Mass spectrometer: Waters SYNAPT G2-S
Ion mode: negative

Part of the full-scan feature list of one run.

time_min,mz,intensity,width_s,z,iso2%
2.40,102.968,1.3e2,23,-,-
2.48,304.911,2.6e2,17,-,-
2.48,286.143,1.7e2,70,-,-
2.48,251.097,1.7e2,136,-,-
2.48,343.206,1.6e2,29,-,-
2.48,338.200,1.6e2,64,-,-
2.48,239.070,1.6e2,29,-,-
2.48,134.057,1.5e2,78,-,-
2.48,225.152,1.5e2,23,-,-
2.48,127.967,1.1e2,17,-,-
2.53,194.055,2.0e2,43,-,-
2.53,295.153,1.8e2,73,-,-
2.53,270.988,1.6e2,49,-,-
2.53,236.912,1.6e2,23,-,-
2.53,213.116,1.5e2,23,-,-
2.53,1031.491,1.5e2,40,-,-
2.53,223.138,1.2e2,40,-,-
2.53,249.035,1.2e2,17,-,-
2.53,158.902,1.2e2,20,-,-
2.58,86.998,1.8e2,55,-,-
2.58,176.968,1.3e2,49,-,-
2.58,275.168,1.2e2,35,-,-
2.58,244.987,1.2e2,35,-,-
2.63,571.315,1.8e2,67,-,-
2.63,441.282,1.3e2,38,-,-
2.63,296.042,1.2e2,84,-,-
2.63,154.071,1.2e2,46,-,-
2.68,310.924,2.2e2,55,-,-
2.68,179.078,1.9e2,104,-,-
2.68,201.118,1.7e2,75,-,-
2.68,113.937,1.6e2,84,-,-
2.68,254.043,1.5e2,26,-,-
2.68,245.088,1.4e2,20,-,-
2.68,968.585,1.2e2,37,-,-
2.68,282.250,1.1e2,29,-,-
2.73,501.110,2.0e2,76,-,-
2.73,398.096,1.8e2,52,-,-
2.73,423.144,1.7e2,41,-,-
2.73,297.167,1.5e2,55,-,-
2.73,194.995,1.4e2,84,-,-
